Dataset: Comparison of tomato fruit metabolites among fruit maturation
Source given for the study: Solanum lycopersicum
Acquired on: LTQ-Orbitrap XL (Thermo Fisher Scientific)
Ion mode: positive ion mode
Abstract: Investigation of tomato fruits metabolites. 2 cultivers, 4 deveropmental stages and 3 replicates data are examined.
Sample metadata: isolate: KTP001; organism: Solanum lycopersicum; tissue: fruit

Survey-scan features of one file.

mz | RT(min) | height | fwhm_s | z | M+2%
153.127 | 9.22 | 7.5e4 | 27 | - | -
199.155 | 9.22 | 6.7e4 | 9 | - | -
255.159 | 9.22 | 4.9e4 | 23 | - | -
276.180 | 9.25 | 1.6e5 | 14 | 1 | -
438.233 | 9.25 | 1.5e5 | 13 | 1 | -
199.158 | 9.25 | 5.4e4 | 21 | - | -
258.170 | 9.25 | 5.0e4 | 16 | - | -
362.145 | 9.25 | 4.4e4 | 20 | - | -
442.101 | 9.28 | 4.5e4 | 23 | - | -
307.176 | 9.31 | 3.9e4 | 16 | - | -
475.192 | 9.37 | 2.0e5 | 16 | 1 | -
163.039 | 9.40 | 1.9e5 | 14 | 1 | -
257.186 | 9.40 | 5.7e4 | 28 | - | -
235.185 | 9.40 | 3.5e4 | 34 | - | -
343.102 | 9.43 | 2.0e5 | 14 | 1 | -
325.092 | 9.43 | 1.4e5 | 21 | 1 | -
685.197 | 9.43 | 4.1e4 | 10 | - | -
230.139 | 9.46 | 7.1e4 | 35 | - | -
360.129 | 9.46 | 6.9e4 | 16 | - | -
531.171 | 9.46 | 5.2e4 | 10 | - | -
430.228 | 9.46 | 3.5e4 | 12 | - | -
413.141 | 9.48 | 1.0e5 | 13 | - | -
436.218 | 9.48 | 6.7e4 | 24 | 1 | -
327.026 | 9.48 | 6.3e4 | 17 | - | -
316.212 | 9.48 | 4.9e4 | 24 | - | -
281.099 | 9.48 | 4.2e4 | 8 | - | -
578.545 | 9.48 | 4.1e4 | 22 | - | -
392.191 | 9.51 | 6.7e4 | 31 | 1 | -
248.128 | 9.54 | 7.8e4 | 13 | - | -
274.165 | 9.54 | 7.5e4 | 41 | - | -
517.155 | 9.54 | 7.4e4 | 15 | 1 | -
327.041 | 9.54 | 6.5e4 | 22 | - | -
578.448 | 9.54 | 4.3e4 | 40 | - | -
190.052 | 9.54 | 4.1e4 | 35 | - | -
190.074 | 9.54 | 4.0e4 | 40 | - | -
190.061 | 9.54 | 4.0e4 | 195 | - | -
578.414 | 9.54 | 4.0e4 | 26 | - | -
190.069 | 9.54 | 4.0e4 | 306 | - | -
190.044 | 9.54 | 3.8e4 | 35 | - | -
578.638 | 9.54 | 3.7e4 | 11 | - | -
190.049 | 9.54 | 3.6e4 | 31 | - | -
532.250 | 9.56 | 9.1e4 | 13 | 1 | -
398.202 | 9.56 | 6.7e4 | 20 | 1 | -
307.092 | 9.56 | 3.8e4 | 11 | - | -
327.032 | 9.59 | 5.1e4 | 22 | - | -
265.160 | 9.59 | 4.1e4 | 11 | - | -
199.164 | 9.62 | 5.4e4 | 7 | - | -
197.081 | 9.65 | 5.2e4 | 17 | - | -
578.602 | 9.65 | 3.9e4 | 15 | - | -
376.160 | 9.67 | 2.4e5 | 15 | 1 | -
323.160 | 9.67 | 4.4e4 | 15 | - | -
179.070 | 9.67 | 4.2e4 | 26 | - | -
258.170 | 9.70 | 2.3e5 | 13 | 1 | -
147.044 | 9.70 | 1.2e5 | 9 | - | -
244.118 | 9.70 | 1.2e5 | 24 | 1 | -
578.570 | 9.70 | 3.5e4 | 27 | - | -
276.180 | 9.73 | 2.7e5 | 13 | 1 | -
319.151 | 9.73 | 2.3e5 | 14 | 1 | -
327.020 | 9.73 | 5.9e4 | 21 | - | -
349.089 | 9.73 | 5.1e4 | 13 | - | -
196.091 | 9.73 | 4.1e4 | 59 | - | -
327.107 | 9.76 | 2.8e5 | 16 | 1 | -
406.164 | 9.76 | 2.4e5 | 50 | 1 | -
344.134 | 9.76 | 1.2e5 | 16 | 1 | -
368.156 | 9.76 | 3.7e4 | 9 | - | -
578.384 | 9.76 | 3.5e4 | 17 | - | -
195.065 | 9.83 | 2.0e5 | 14 | 1 | -
374.144 | 9.83 | 9.2e4 | 14 | 1 | -
332.170 | 9.83 | 9.1e4 | 13 | 1 | -
177.055 | 9.83 | 8.7e4 | 14 | - | -
218.102 | 9.83 | 5.3e4 | 18 | - | -
153.127 | 9.86 | 7.0e4 | 15 | - | -
578.267 | 9.92 | 4.1e4 | 13 | - | -
291.174 | 9.92 | 3.6e4 | 11 | - | -
127.039 | 9.97 | 2.3e5 | 71 | - | -
199.163 | 9.97 | 6.1e4 | 14 | - | -
214.067 | 9.97 | 5.6e4 | 16 | - | -
209.112 | 9.97 | 4.7e4 | 13 | - | -
209.121 | 9.97 | 4.2e4 | 16 | - | -
427.127 | 9.97 | 3.6e4 | 13 | - | -
411.162 | 10.00 | 1.0e5 | 16 | 1 | -
327.033 | 10.00 | 5.7e4 | 13 | - | -
209.123 | 10.00 | 4.4e4 | 13 | - | -
209.109 | 10.00 | 4.2e4 | 11 | - | -
163.112 | 10.00 | 3.7e4 | 18 | - | -
165.091 | 10.00 | 3.6e4 | 27 | - | -
254.186 | 10.00 | 3.6e4 | 15 | - | -
131.086 | 10.03 | 3.0e5 | 14 | 1 | -
191.107 | 10.03 | 1.9e5 | 16 | 1 | -
371.170 | 10.03 | 4.2e4 | 14 | - | -
794.381 | 10.05 | 1.5e5 | 11 | 1 | -
443.100 | 10.05 | 9.2e4 | 13 | 1 | -
413.139 | 10.05 | 4.4e4 | 16 | - | -
434.238 | 10.08 | 1.4e5 | 16 | 1 | -
389.181 | 10.08 | 1.0e5 | 18 | 1 | -
327.030 | 10.08 | 4.9e4 | 13 | - | -
121.065 | 10.08 | 4.5e4 | 16 | - | -
199.160 | 10.10 | 6.3e4 | 9 | - | -
578.501 | 10.10 | 4.1e4 | 53 | - | -
340.160 | 10.10 | 3.9e4 | 17 | - | -
145.028 | 10.13 | 4.7e4 | 17 | - | -
194.081 | 10.18 | 1.7e5 | 1156 | - | -
199.157 | 10.18 | 7.2e4 | 6 | - | -
274.201 | 10.18 | 6.7e4 | 18 | - | -
181.050 | 10.18 | 5.9e4 | 18 | - | -
190.070 | 10.18 | 3.9e4 | 47 | - | -
190.056 | 10.18 | 3.8e4 | 74 | - | -
582.239 | 10.21 | 2.7e5 | 14 | 1 | -
360.129 | 10.21 | 4.6e4 | 20 | - | -
322.186 | 10.21 | 4.0e4 | 15 | - | -
355.079 | 10.21 | 3.8e4 | 13 | - | -
193.086 | 10.21 | 3.7e4 | 20 | - | -
245.186 | 10.21 | 3.5e4 | 6 | - | -
549.254 | 10.23 | 8.3e4 | 12 | 1 | -
457.155 | 10.23 | 6.9e4 | 13 | - | -
259.081 | 10.23 | 5.1e4 | 13 | - | -
578.361 | 10.23 | 4.2e4 | 17 | - | -
578.329 | 10.23 | 3.9e4 | 33 | - | -
271.118 | 10.23 | 3.5e4 | 18 | - | -
774.282 | 10.23 | 3.4e4 | 12 | - | -
295.102 | 10.26 | 2.4e5 | 12 | 1 | -
377.084 | 10.26 | 1.0e5 | 20 | 1 | -
403.160 | 10.26 | 4.7e4 | 17 | - | -
355.086 | 10.26 | 4.7e4 | 10 | - | -
160.133 | 10.26 | 4.6e4 | 12 | - | -
578.411 | 10.26 | 3.8e4 | 31 | - | -
145.050 | 10.28 | 2.3e5 | 663 | - | -
325.113 | 10.28 | 8.3e4 | 13 | - | -
374.076 | 10.28 | 5.8e4 | 9 | - | -
578.466 | 10.28 | 3.6e4 | 23 | - | -
393.058 | 10.28 | 3.4e4 | 23 | - | -
726.224 | 10.31 | 2.6e5 | 12 | 1 | 9
400.160 | 10.31 | 9.0e4 | 17 | 1 | -
231.113 | 10.31 | 6.9e4 | 12 | - | -
327.019 | 10.31 | 6.2e4 | 29 | - | -
225.528 | 10.31 | 5.2e4 | 18 | - | -
430.228 | 10.31 | 4.7e4 | 12 | - | -
578.387 | 10.31 | 4.4e4 | 26 | - | -
145.028 | 10.33 | 7.3e4 | 12 | - | -
199.162 | 10.33 | 6.7e4 | 10 | - | -
217.542 | 10.33 | 5.1e4 | 21 | - | -
425.066 | 10.33 | 5.0e4 | 22 | - | -
578.200 | 10.33 | 3.9e4 | 22 | - | -
731.179 | 10.33 | 3.8e4 | 17 | - | -
226.547 | 10.33 | 3.8e4 | 15 | - | -
190.059 | 10.33 | 3.8e4 | 69 | - | -
190.051 | 10.33 | 3.7e4 | 118 | - | -
355.110 | 10.35 | 1.1e5 | 20 | - | -
370.171 | 10.35 | 5.0e4 | 15 | - | -
578.223 | 10.35 | 4.6e4 | 10 | - | -
578.147 | 10.35 | 4.1e4 | 13 | - | -
578.272 | 10.35 | 3.9e4 | 24 | - | -
578.173 | 10.35 | 3.7e4 | 13 | - | -
439.055 | 10.38 | 5.9e4 | 18 | - | -
455.027 | 10.38 | 5.8e4 | 25 | - | -
344.228 | 10.38 | 3.6e4 | 22 | - | -
241.107 | 10.41 | 1.9e5 | 14 | 1 | -
334.140 | 10.41 | 6.8e4 | 13 | 1 | -
335.134 | 10.41 | 5.8e4 | 15 | - | -
223.096 | 10.41 | 5.0e4 | 13 | - | -
355.118 | 10.41 | 4.1e4 | 20 | - | -
578.425 | 10.41 | 3.8e4 | 17 | - | -
578.263 | 10.41 | 3.6e4 | 27 | - | -
578.350 | 10.41 | 3.5e4 | 22 | - | -
475.192 | 10.43 | 4.7e4 | 13 | - | -
282.097 | 10.46 | 1.0e5 | 16 | 1 | -
199.155 | 10.46 | 6.7e4 | 7 | - | -
143.107 | 10.49 | 4.6e4 | 9 | - | -
340.197 | 10.49 | 3.7e4 | 9 | - | -
578.117 | 10.49 | 3.6e4 | 10 | - | -
578.159 | 10.52 | 3.7e4 | 12 | - | -
199.160 | 10.55 | 6.5e4 | 12 | - | -
131.086 | 10.58 | 5.3e4 | 11 | - | -
389.180 | 10.58 | 4.5e4 | 16 | - | -
175.097 | 10.61 | 2.4e5 | 12 | 1 | -
157.086 | 10.61 | 1.1e5 | 18 | - | -
434.238 | 10.61 | 6.6e4 | 14 | 1 | -
578.567 | 10.61 | 4.0e4 | 29 | - | -
411.162 | 10.61 | 3.4e4 | 11 | - | -
607.235 | 10.64 | 1.3e5 | 14 | 1 | -
163.075 | 10.64 | 3.7e4 | 11 | - | -
578.297 | 10.64 | 3.6e4 | 23 | - | -
568.260 | 10.67 | 7.6e4 | 14 | 1 | -
295.165 | 10.67 | 4.5e4 | 11 | - | -
318.227 | 10.67 | 4.1e4 | 27 | - | -
327.013 | 10.73 | 4.2e4 | 15 | - | -
578.452 | 10.73 | 3.5e4 | 13 | - | -
578.468 | 10.73 | 3.5e4 | 11 | - | -
327.023 | 10.76 | 5.5e4 | 20 | - | -
578.387 | 10.76 | 3.9e4 | 9 | - | -
374.145 | 10.79 | 1.4e5 | 17 | 1 | -
276.217 | 10.79 | 6.4e4 | 22 | - | -
549.254 | 10.79 | 4.3e4 | 11 | - | -
387.201 | 10.79 | 3.7e4 | 15 | - | -
406.171 | 10.85 | 6.1e4 | 17 | - | -
227.091 | 10.85 | 6.1e4 | 13 | - | -
327.035 | 10.91 | 6.3e4 | 11 | - | -
389.155 | 10.94 | 1.6e5 | 15 | 1 | -
210.076 | 10.94 | 1.1e5 | 18 | - | -
502.239 | 10.94 | 7.4e4 | 15 | 1 | -
457.112 | 10.94 | 4.9e4 | 15 | - | -
464.213 | 10.97 | 2.0e5 | 13 | 1 | -
578.232 | 10.97 | 4.2e4 | 34 | - | -
362.181 | 10.97 | 4.1e4 | 11 | - | -
578.177 | 10.97 | 3.8e4 | 15 | - | -
428.155 | 11.00 | 9.9e4 | 14 | 1 | -
202.090 | 11.03 | 8.8e4 | 36 | - | -
120.081 | 11.03 | 5.6e4 | 23 | - | -
568.260 | 11.03 | 4.7e4 | 12 | 1 | -
290.160 | 11.06 | 7.1e4 | 16 | - | -
199.161 | 11.06 | 6.5e4 | 10 | - | -
277.166 | 11.06 | 4.7e4 | 14 | - | -
578.196 | 11.06 | 3.8e4 | 5 | - | -
578.023 | 11.06 | 3.4e4 | 16 | - | -
327.027 | 11.09 | 5.1e4 | 9 | - | -
404.155 | 11.12 | 1.7e5 | 12 | 1 | -
562.271 | 11.12 | 1.0e5 | 11 | 1 | -
187.123 | 11.12 | 5.4e4 | 14 | - | -
577.890 | 11.12 | 4.6e4 | 11 | - | -
207.065 | 11.15 | 1.0e5 | 12 | - | -
577.935 | 11.15 | 3.7e4 | 23 | - | -
160.141 | 11.18 | 2.7e5 | 9 | 2 | -
404.228 | 11.18 | 6.8e4 | 18 | 1 | -
203.223 | 11.21 | 2.0e5 | 16 | 1 | -
225.148 | 11.21 | 2.0e5 | 16 | 1 | -
151.112 | 11.21 | 1.8e5 | 18 | 1 | -
129.139 | 11.21 | 7.9e4 | 12 | - | -
177.055 | 11.21 | 7.4e4 | 16 | - | -
357.118 | 11.21 | 6.6e4 | 16 | - | -
327.023 | 11.21 | 5.3e4 | 9 | - | -
207.138 | 11.24 | 2.1e5 | 19 | 1 | -
195.065 | 11.24 | 2.1e5 | 14 | 1 | -
597.181 | 11.27 | 1.1e5 | 14 | 1 | -
394.243 | 11.30 | 1.7e5 | 12 | 1 | -
274.201 | 11.30 | 1.2e5 | 16 | 1 | -
578.144 | 11.30 | 4.9e4 | 28 | - | -
163.039 | 11.33 | 2.9e5 | 14 | 1 | -
372.129 | 11.33 | 2.3e5 | 14 | 1 | -
199.161 | 11.33 | 6.8e4 | 10 | - | -
432.259 | 11.33 | 6.0e4 | 21 | 1 | -
193.071 | 11.33 | 5.3e4 | 12 | - | -
326.989 | 11.33 | 4.5e4 | 12 | - | -
400.218 | 11.36 | 2.1e5 | 10 | 1 | -
169.662 | 11.36 | 9.5e4 | 14 | - | -
369.191 | 11.36 | 5.4e4 | 14 | - | -
329.105 | 11.36 | 5.0e4 | 14 | - | -
161.149 | 11.36 | 4.9e4 | 10 | - | -
355.343 | 11.36 | 4.8e4 | 14 | - | -
178.175 | 11.39 | 9.4e4 | 12 | 2 | -
411.162 | 11.41 | 9.0e4 | 16 | 1 | -
199.163 | 11.41 | 6.7e4 | 42 | - | -
214.067 | 11.41 | 5.8e4 | 23 | - | -
578.199 | 11.41 | 3.8e4 | 30 | - | -
209.117 | 11.44 | 2.3e5 | 14 | 1 | -
191.107 | 11.44 | 1.5e5 | 14 | 1 | -
434.238 | 11.44 | 1.4e5 | 21 | 1 | -
794.381 | 11.44 | 1.0e5 | 10 | 1 | -
443.100 | 11.44 | 8.4e4 | 12 | - | -
413.139 | 11.44 | 4.5e4 | 19 | - | -
427.128 | 11.47 | 3.6e4 | 21 | - | -
464.213 | 11.50 | 2.8e5 | 12 | 1 | -
199.180 | 11.50 | 8.2e4 | 117 | - | -
167.107 | 11.50 | 3.6e4 | 33 | - | -
578.078 | 11.50 | 3.6e4 | 9 | - | -
325.113 | 11.53 | 5.7e4 | 10 | - | -
327.017 | 11.53 | 5.1e4 | 9 | - | -
285.133 | 11.53 | 4.4e4 | 12 | - | -
474.176 | 11.53 | 4.3e4 | 10 | - | -
474.281 | 11.56 | 6.9e4 | 10 | 1 | -
474.260 | 11.56 | 4.9e4 | 11 | - | -
199.161 | 11.56 | 3.9e4 | 13 | - | -
411.113 | 11.56 | 3.8e4 | 9 | - | -
408.223 | 11.59 | 9.3e4 | 12 | 1 | -
225.112 | 11.59 | 7.9e4 | 16 | - | -
246.170 | 11.59 | 7.1e4 | 16 | - | -
327.004 | 11.59 | 6.3e4 | 18 | - | -
387.165 | 11.59 | 5.8e4 | 13 | - | -
189.127 | 11.65 | 2.2e5 | 13 | 1 | -
404.228 | 11.65 | 1.2e5 | 11 | - | -
213.112 | 11.65 | 3.7e4 | 39 | - | -
123.117 | 11.65 | 3.5e4 | 19 | - | -
225.149 | 11.67 | 2.7e5 | 13 | 1 | -
276.217 | 11.67 | 2.3e5 | 23 | - | -
290.150 | 11.67 | 3.8e4 | 13 | - | -
199.180 | 11.71 | 6.4e4 | 24 | - | -
304.175 | 11.71 | 4.4e4 | 25 | - | -
326.985 | 11.74 | 4.4e4 | 22 | - | -
230.175 | 11.77 | 1.1e5 | 11 | - | -
199.165 | 11.80 | 6.3e4 | 25 | - | -
326.992 | 11.80 | 5.6e4 | 48 | - | -
475.211 | 11.80 | 3.5e4 | 9 | - | -
235.185 | 11.83 | 4.5e4 | 18 | - | -
905.256 | 11.89 | 5.4e4 | 11 | 1 | -
578.123 | 11.89 | 3.8e4 | 51 | - | -
388.254 | 11.92 | 5.2e4 | 16 | - | -
504.219 | 11.92 | 3.6e4 | 11 | - | -
596.255 | 11.95 | 2.0e5 | 11 | 1 | -
487.192 | 11.95 | 1.2e5 | 11 | 1 | -
325.139 | 11.95 | 8.8e4 | 11 | - | -
404.155 | 11.95 | 4.8e4 | 13 | - | -
577.916 | 11.95 | 3.9e4 | 18 | - | -
327.001 | 11.98 | 5.4e4 | 9 | - | -
225.076 | 12.01 | 5.3e4 | 15 | - | -
340.103 | 12.01 | 5.1e4 | 17 | - | -
244.154 | 12.01 | 3.5e4 | 37 | - | -
320.243 | 12.04 | 1.5e5 | 15 | 1 | -
339.107 | 12.07 | 4.2e4 | 13 | - | -
274.201 | 12.10 | 1.2e5 | 14 | 1 | -
323.170 | 12.10 | 4.3e4 | 11 | - | -
206.081 | 12.10 | 4.3e4 | 18 | - | -
578.187 | 12.10 | 3.7e4 | 35 | - | -
252.087 | 12.13 | 1.3e5 | 18 | 1 | -
161.117 | 12.13 | 6.9e4 | 11 | - | -
340.197 | 12.13 | 4.9e4 | 13 | - | -
578.235 | 12.13 | 4.2e4 | 7 | - | -
199.164 | 12.16 | 6.7e4 | 11 | - | -
207.102 | 12.16 | 3.7e4 | 13 | - | -
578.131 | 12.16 | 3.5e4 | 22 | - | -
540.229 | 12.19 | 2.7e5 | 14 | 1 | -
361.149 | 12.19 | 1.6e5 | 12 | 1 | -
199.180 | 12.19 | 5.6e4 | 21 | - | -
199.096 | 12.19 | 4.0e4 | 22 | - | -
578.304 | 12.19 | 3.8e4 | 11 | - | -
127.039 | 12.22 | 2.2e5 | 351 | - | -
773.214 | 12.31 | 1.8e5 | 11 | 1 | -
202.123 | 12.31 | 1.4e5 | 8 | - | -
382.207 | 12.33 | 4.6e4 | 11 | - | -
203.128 | 12.33 | 3.9e4 | 11 | - | -
255.633 | 12.33 | 3.8e4 | 13 | - | -
408.223 | 12.36 | 2.9e5 | 18 | 1 | -
211.133 | 12.36 | 1.5e5 | 24 | 1 | -
413.207 | 12.36 | 1.3e5 | 11 | 1 | -
205.143 | 12.36 | 1.2e5 | 11 | - | -
384.223 | 12.36 | 1.1e5 | 10 | - | -
527.286 | 12.36 | 9.1e4 | 11 | 1 | -
199.158 | 12.36 | 6.3e4 | 10 | - | -
115.087 | 12.36 | 5.4e4 | 10 | - | -
811.418 | 12.36 | 4.5e4 | 55 | - | -
193.122 | 12.36 | 4.2e4 | 15 | - | -
578.094 | 12.36 | 3.9e4 | 15 | - | -
367.196 | 12.36 | 3.7e4 | 10 | - | -
411.113 | 12.38 | 9.4e4 | 18 | 1 | -
391.196 | 12.38 | 7.3e4 | 16 | - | -
596.218 | 12.38 | 5.6e4 | 14 | - | -
336.155 | 12.38 | 4.8e4 | 13 | 2 | -
578.034 | 12.38 | 3.7e4 | 21 | - | -
393.103 | 12.41 | 4.6e4 | 13 | - | -
578.070 | 12.41 | 4.2e4 | 14 | - | -
327.001 | 12.44 | 5.7e4 | 37 | - | -
484.200 | 12.47 | 1.0e5 | 14 | 1 | -
312.228 | 12.47 | 7.4e4 | 12 | - | -
327.013 | 12.47 | 3.8e4 | 16 | - | -
578.016 | 12.47 | 3.5e4 | 20 | - | -
363.165 | 12.59 | 7.1e4 | 11 | - | -
577.943 | 12.59 | 4.7e4 | 14 | 3 | -
209.117 | 12.59 | 3.6e4 | 55 | - | -
675.320 | 12.62 | 2.2e5 | 13 | 1 | -
525.218 | 12.62 | 8.9e4 | 11 | 1 | -
201.112 | 12.62 | 8.0e4 | 13 | - | -
306.191 | 12.62 | 5.2e4 | 224 | - | -
188.128 | 12.62 | 5.2e4 | 13 | - | -
543.156 | 12.65 | 4.9e4 | 14 | - | -
170.118 | 12.65 | 4.3e4 | 13 | - | -
503.223 | 12.68 | 7.0e4 | 11 | 1 | -
486.197 | 12.68 | 4.1e4 | 11 | - | -
337.176 | 12.71 | 9.4e4 | 12 | 1 | -
578.229 | 12.71 | 3.6e4 | 25 | - | -
295.102 | 12.74 | 7.5e4 | 11 | - | -
391.196 | 12.74 | 6.1e4 | 12 | - | -
578.179 | 12.74 | 4.9e4 | 27 | - | -
285.133 | 12.74 | 4.0e4 | 12 | - | -
462.233 | 12.74 | 3.9e4 | 12 | - | -
578.095 | 12.77 | 4.2e4 | 48 | - | -
332.153 | 12.80 | 4.0e4 | 14 | - | -
199.180 | 12.83 | 7.0e4 | 30 | - | -
436.218 | 12.86 | 8.6e4 | 42 | - | -
702.297 | 12.86 | 5.3e4 | 11 | 1 | -
561.192 | 12.86 | 4.7e4 | 18 | - | -
147.044 | 12.89 | 2.3e5 | 11 | 1 | -
282.097 | 12.92 | 7.3e4 | 11 | - | -
444.270 | 12.92 | 6.2e4 | 23 | 1 | 27
199.163 | 12.92 | 6.1e4 | 11 | - | -
172.133 | 12.95 | 8.2e4 | 25 | - | -
475.211 | 12.95 | 6.4e4 | 13 | - | -
422.202 | 12.95 | 3.8e4 | 7 | - | -
578.064 | 12.95 | 3.6e4 | 40 | - | -
578.005 | 12.95 | 3.6e4 | 13 | - | -
387.165 | 12.98 | 6.7e4 | 11 | - | -
404.191 | 12.98 | 4.5e4 | 13 | - | -
207.065 | 12.98 | 3.7e4 | 13 | - | -
207.102 | 13.01 | 1.8e5 | 11 | 1 | -
225.112 | 13.01 | 8.2e4 | 13 | - | -
418.207 | 13.01 | 5.4e4 | 36 | 1 | -
452.249 | 13.04 | 2.4e5 | 13 | 1 | -
290.196 | 13.04 | 1.6e5 | 13 | 1 | -
326.997 | 13.04 | 6.5e4 | 9 | - | -
199.162 | 13.07 | 7.2e4 | 16 | - | -
190.058 | 13.07 | 3.4e4 | 42 | - | -
264.147 | 13.13 | 2.3e5 | 9 | 2 | -
693.235 | 13.13 | 1.7e5 | 15 | 1 | -
